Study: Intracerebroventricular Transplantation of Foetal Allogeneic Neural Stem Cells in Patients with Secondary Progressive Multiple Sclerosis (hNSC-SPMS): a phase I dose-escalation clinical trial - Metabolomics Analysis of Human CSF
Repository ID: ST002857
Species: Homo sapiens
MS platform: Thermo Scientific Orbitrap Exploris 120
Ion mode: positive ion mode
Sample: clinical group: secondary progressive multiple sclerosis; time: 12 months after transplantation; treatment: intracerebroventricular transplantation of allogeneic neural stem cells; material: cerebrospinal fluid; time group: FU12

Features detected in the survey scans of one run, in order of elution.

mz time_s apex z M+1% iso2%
954.1920 234 2.2e5 - - -
953.8346 234 2.0e5 - - -
903.0685 234 1.6e5 - - -
955.4798 234 1.6e5 - - -
536.1662 234 1.4e5 - - -
203.0855 234 1.3e5 - - -
954.0493 235 4.7e5 - - -
835.7941 235 3.3e5 - - -
890.5121 235 2.1e5 - - -
199.0294 235 1.4e5 - - -
885.7100 235 1.4e5 - - -
157.9885 235 1.2e5 - - -
953.9800 235 3.7e5 1 59 -
890.3797 235 3.4e5 1 57 -
954.1211 235 2.4e5 - - -
955.1923 235 3.4e5 - - -
282.9104 235 2.7e5 - - -
955.1205 235 2.4e5 - - -
955.5493 235 2.0e5 - - -
955.4064 235 2.0e5 - - -
448.1166 235 1.4e5 - - -
117.0260 235 8.7e4 - - -
241.8839 235 8.2e4 - - -
955.2631 235 3.8e5 - - -
836.1685 235 2.0e5 - - -
835.7307 236 2.2e5 - - -
786.8068 236 1.6e5 - - -
785.8082 236 1.5e5 - - -
785.9237 236 1.3e5 - - -
83.0605 236 2.5e5 - - -
890.4462 236 2.4e5 - - -
91.0277 236 9.7e4 - - -
669.1753 236 8.5e4 - - -
834.9822 237 1.9e5 - - -
891.8478 237 1.3e5 - - -
104.0084 237 9.2e4 - - -
285.8935 237 8.1e4 - - -
538.1500 237 1.1e5 - - -
948.0463 237 9.9e4 - - -
411.0938 237 8.0e4 - - -
124.0394 237 6.0e4 - - -
97.9689 237 5.8e4 - - -
835.9179 237 2.4e5 - - -
79.0179 237 7.2e4 - - -
112.5197 237 4.0e5 - - -
890.8467 237 1.3e5 - - -
110.5416 237 1.2e5 - - -
102.0096 237 1.2e5 - - -
539.1470 237 6.7e4 - - -
703.2145 237 6.3e4 - - -
891.5120 238 2.8e5 - - -
955.3352 238 2.0e5 - - -
836.2313 238 1.5e5 - - -
890.6459 238 1.2e5 - - -
954.9046 238 9.8e4 - - -
955.6907 238 1.0e5 - - -
143.9968 238 8.1e4 - - -
78.9990 238 5.7e4 - - -
140.0683 238 1.8e5 - - -
786.7466 238 1.1e5 - - -
114.5189 238 9.5e4 - - -
98.0162 238 9.4e4 - - -
142.9620 238 8.7e4 - - -
610.1845 238 8.4e4 - - -
834.7946 239 1.9e5 - - -
785.8071 239 9.7e4 - - -
835.1053 239 9.4e4 - - -
189.9798 239 6.8e4 - - -
891.9139 239 1.2e5 - - -
501.0869 239 7.9e4 - - -
143.0339 239 6.6e4 - - -
155.9746 239 5.4e4 - - -
456.1684 239 5.7e4 - - -
193.9773 239 5.1e4 - - -
835.7931 240 1.2e5 - - -
955.5493 240 8.9e4 - - -
576.1064 240 4.8e4 - - -
785.9249 240 9.9e4 - - -
94.5469 240 9.5e4 - - -
955.4070 240 1.0e5 - - -
890.5806 240 6.1e4 - - -
891.9804 240 7.5e4 - - -
704.2121 240 5.8e4 - - -
131.0223 240 5.3e4 - - -
127.9722 240 4.3e4 - - -
786.9836 241 8.5e4 - - -
835.2322 241 8.5e4 - - -
91.0087 241 6.0e4 - - -
157.0132 241 5.0e4 - - -
742.1980 241 4.4e4 - - -
93.0042 241 2.1e5 - - -
145.0353 241 2.8e5 - - -
74.0601 241 4.8e4 - - -
90.9768 241 4.7e4 - - -
430.0887 242 4.6e4 - - -
125.9537 242 4.5e4 - - -
265.2526 242 4.3e4 - - -
241.0743 242 4.4e4 - - -
113.5175 243 1.8e5 - - -
707.1696 243 4.5e4 - - -
